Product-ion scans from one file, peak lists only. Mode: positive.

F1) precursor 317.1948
strong (>30%): 70.029 72.081 84.045 84.961 86.097
medium (5-30%): 57.071 89.061 129.103
weak (<5%): 87.100 88.040 101.072 112.086 116.072

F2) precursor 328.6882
strong (>30%): 70.066 84.082 84.961 86.097
medium (5-30%): 74.061 84.045 89.060 102.056 110.072 129.103 133.086
weak (<5%): 85.085 87.100 88.040 143.118

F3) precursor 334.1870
strong (>30%): 70.066 72.081 84.082 86.097
medium (5-30%): 84.045 102.056 129.103 133.086
weak (<5%): 60.047 85.085 87.100 88.040 112.086 143.118

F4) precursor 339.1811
strong (>30%): 70.066 72.081 84.082 84.961 86.097
medium (5-30%): 84.045 102.056 129.103
weak (<5%): 60.047 85.085 87.100 88.040 112.086 116.072 143.118

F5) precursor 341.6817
strong (>30%): 70.066 72.081 84.081 84.961 86.097
medium (5-30%): 57.071 74.061 84.045 89.061 110.072 129.103 133.086
weak (<5%): 60.047 85.084 87.100 88.040 101.072 102.129 112.086 116.072 136.076 143.119

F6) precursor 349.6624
strong (>30%): 70.066 72.081 84.082 84.961 86.097
medium (5-30%): 57.071 74.061 84.045 89.060 102.056 110.072 129.103 133.086
weak (<5%): 60.047 85.085 87.100 88.040 102.128 112.086 116.072 136.077 143.118

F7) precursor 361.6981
strong (>30%): 70.066 84.081 84.961 86.097
medium (5-30%): 74.061 84.045 89.061 102.056 110.072 129.103 133.086
weak (<5%): 85.084 101.072 143.119

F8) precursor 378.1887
strong (>30%): 84.082 129.103
medium (5-30%): 84.045 102.056 110.072 133.086
weak (<5%): 101.072 132.082 143.118 156.079 283.263

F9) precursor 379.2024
strong (>30%): 70.066 84.081 84.961 86.097
medium (5-30%): 84.045 89.061 102.056 110.072 129.103 133.086
weak (<5%): 101.072 143.119

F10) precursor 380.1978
strong (>30%): 70.066 84.082 84.961 86.097
medium (5-30%): 74.061 84.045 89.060 102.056 110.072 129.103 133.086
weak (<5%): 87.100 143.118

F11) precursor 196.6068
strong (>30%): 60.051 74.061 85.031 130.088 147.113
medium (5-30%): 97.970 187.920

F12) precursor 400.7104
strong (>30%): 70.066 84.081 84.961 86.097
medium (5-30%): 57.071 74.061 84.045 89.061 110.072 129.103
weak (<5%): 60.047 85.084 87.100 88.040 101.072 112.086 116.072 136.076 143.119

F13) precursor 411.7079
strong (>30%): 70.066 72.081 84.081 84.961 86.097
medium (5-30%): 57.071 74.061 84.045 89.061 102.056 110.072 129.103 133.086
weak (<5%): 60.047 85.084 87.100 88.040 101.072 102.129 112.086 116.072 136.076 143.119

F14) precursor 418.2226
strong (>30%): 70.029 84.045 84.961 86.097
medium (5-30%): 102.056 129.103 133.086
weak (<5%): 85.084 87.100 88.040 101.072 143.119

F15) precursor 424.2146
strong (>30%): 70.066 84.081 84.961 86.097
medium (5-30%): 84.045 102.056 129.103
weak (<5%): 60.047 87.100 101.072 143.119

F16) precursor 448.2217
strong (>30%): 70.066 84.082 86.097
medium (5-30%): 84.045 102.056 129.103 133.086
weak (<5%): 87.100 143.118

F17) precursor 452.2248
strong (>30%): 70.066 84.082 84.961 86.097
medium (5-30%): 84.045 102.056 110.072 129.103 133.086
weak (<5%): 60.047 87.100 143.118

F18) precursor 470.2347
strong (>30%): 70.066 84.081 84.961 86.097
medium (5-30%): 57.071 74.061 84.045 89.061 102.056 110.072 129.103 133.086
weak (<5%): 102.129 143.119

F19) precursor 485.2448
strong (>30%): 70.066 84.082 84.961 86.097
medium (5-30%): 74.061 84.045 89.060 102.056 110.072 129.103 133.086
weak (<5%): 143.118

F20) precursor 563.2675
strong (>30%): 70.066 84.082 84.961
medium (5-30%): 74.061 89.060 102.056
weak (<5%): 85.085 88.040 101.072 102.128 112.086 116.072 143.118 283.263

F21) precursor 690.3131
strong (>30%): 70.066 72.081 84.081 84.961 86.097
medium (5-30%): 57.071 74.061 84.045 89.061 110.072 129.103
weak (<5%): 60.047 85.084 87.100 88.040 101.072 102.129 112.086 116.072 136.076 143.119

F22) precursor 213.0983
strong (>30%): 84.081
medium (5-30%): 70.066 84.045 110.072 129.103
weak (<5%): 72.082 85.084 102.128 133.087

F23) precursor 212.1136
strong (>30%): 84.960 103.055 120.082
medium (5-30%): 91.055 121.084 133.086 166.087
weak (<5%): 104.058 132.082

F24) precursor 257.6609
strong (>30%): 70.066 84.081 84.960 86.097
medium (5-30%): 84.045 89.060 102.056 110.072 129.103 133.086
weak (<5%): 143.119

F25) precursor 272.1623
strong (>30%): 70.066 84.081 84.960 86.097 103.055 120.082
medium (5-30%): 84.045 102.056 129.103 133.086 166.087
weak (<5%): 60.046 87.100 121.084 132.082 143.119

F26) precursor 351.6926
strong (>30%): 103.055 120.082 129.103
medium (5-30%): 84.045 91.055 102.056 110.072 121.084 133.086 166.087
weak (<5%): 60.046 104.058 132.082 143.119 283.264

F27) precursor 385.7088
strong (>30%): 70.066 72.081 84.081 84.960 86.097
medium (5-30%): 57.071 74.061 84.045 89.060 102.056 110.072 129.103 133.086
weak (<5%): 60.046 87.100 88.040 102.129 112.086 116.072 136.077 143.119 283.264

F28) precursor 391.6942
strong (>30%): 70.066 72.081 84.081 84.960 86.097
medium (5-30%): 57.071 74.061 84.045 89.060 102.056 110.072 129.103 133.086
weak (<5%): 60.046 87.100 88.040 102.129 112.086 116.072 132.082 136.077 143.119 283.264

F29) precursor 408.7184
strong (>30%): 84.960
medium (5-30%): 84.045 102.056 129.103 133.086
weak (<5%): 102.129 132.082 283.264

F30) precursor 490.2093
strong (>30%): 102.056 103.055
medium (5-30%): 104.058 166.087

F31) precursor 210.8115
strong (>30%): 84.081 84.960 103.055 120.082
medium (5-30%): 77.039 79.055 89.061 91.055 93.071 102.055 121.085 129.103 133.086 166.087
weak (<5%): 102.128 104.058 132.081

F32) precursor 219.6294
strong (>30%): 70.066 84.081 84.960 103.055 120.082
medium (5-30%): 84.045 91.055 93.071 102.055 121.085 129.103 133.086 166.087
weak (<5%): 60.046 102.128 104.058 132.081

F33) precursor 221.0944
strong (>30%): 70.066 72.081 84.081 84.961 86.097
medium (5-30%): 57.071 84.045 89.060 91.055 102.055 104.058 110.072 129.103 133.087 166.087
weak (<5%): 74.061 87.100 102.129 116.071 132.082 136.076 138.055 143.119

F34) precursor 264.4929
strong (>30%): 70.066 84.081 84.960 86.097 103.055 120.082
medium (5-30%): 57.071 77.039 84.045 89.061 91.055 93.071 102.055 121.085 129.103 133.086 166.087
weak (<5%): 60.046 87.100 102.128 104.058 132.081

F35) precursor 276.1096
strong (>30%): 84.081 84.960
medium (5-30%): 102.055 133.086
weak (<5%): 102.128 132.081

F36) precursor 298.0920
strong (>30%): 84.960 103.055
medium (5-30%): 102.055 121.085 133.086
weak (<5%): 132.081 283.264

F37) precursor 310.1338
strong (>30%): 103.055 120.082
medium (5-30%): 77.039 79.055 91.055 93.070 102.055 121.085 137.047 166.087
weak (<5%): 104.058 132.082 133.087

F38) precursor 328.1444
strong (>30%): 103.055 120.082
medium (5-30%): 77.039 79.055 93.070 121.085 137.047 166.087
weak (<5%): 104.058

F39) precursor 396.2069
strong (>30%): 70.029 84.045 84.960
medium (5-30%): 89.061 102.055 129.103 133.086
weak (<5%): 132.081 143.119 283.264

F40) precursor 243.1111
strong (>30%): 84.081 84.960
medium (5-30%): 68.983 70.066 110.072 155.902 185.912 229.906
weak (<5%): 66.020 84.045 89.061 129.103

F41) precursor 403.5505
strong (>30%): 70.066 84.081 84.961 86.097 103.055 120.082
medium (5-30%): 77.039 79.055 89.060 91.055 93.070 110.072 121.085 129.103 137.047 166.087
weak (<5%): 57.071 60.046 87.100 102.129 104.058 133.087

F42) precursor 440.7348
strong (>30%): 70.066 84.960 103.055 120.082
medium (5-30%): 77.039 79.055 89.061 91.055 93.071 121.085 129.103 133.086 166.087
weak (<5%): 60.046 102.128 104.058 132.081

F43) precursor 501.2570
strong (>30%): 70.066 84.081 84.960 86.097
medium (5-30%): 84.045 89.061 102.055 110.072 129.103 133.086
weak (<5%): 132.081 143.119

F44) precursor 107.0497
strong (>30%): 77.039 84.961 103.055
medium (5-30%): 79.055 91.055 93.071 102.055 104.058

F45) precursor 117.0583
strong (>30%): 77.039 84.081 84.961 103.055
medium (5-30%): 60.046 79.055 91.055 93.071 102.055 104.058

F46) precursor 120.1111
strong (>30%): 77.039 84.961 103.055
medium (5-30%): 60.046 79.055 91.055 93.071 104.058

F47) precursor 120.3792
strong (>30%): 70.066 72.081 77.039 84.081 84.961 103.055
medium (5-30%): 57.071 60.046 79.055 89.060 91.055 93.071 102.055 104.058
weak (<5%): 74.061 102.129

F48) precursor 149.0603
strong (>30%): 84.961 103.055 120.082
medium (5-30%): 77.039 79.055 91.055 93.071 121.085 137.047
weak (<5%): 104.058

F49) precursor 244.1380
strong (>30%): 84.081 84.960
medium (5-30%): 70.066 110.072 155.902 185.912 229.906
weak (<5%): 129.103

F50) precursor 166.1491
strong (>30%): 84.081 84.961 103.055 120.082
medium (5-30%): 77.039 79.055 89.060 91.055 93.071 121.085 129.103 137.047
weak (<5%): 57.071 60.046 102.129 104.058 133.087

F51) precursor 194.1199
strong (>30%): 70.066 84.081 84.961 86.097 103.055 120.082
medium (5-30%): 72.081 77.039 79.055 89.060 91.055 93.071 102.055 121.085 129.103 137.047 166.087
weak (<5%): 57.071 60.046 102.129 104.058 133.087
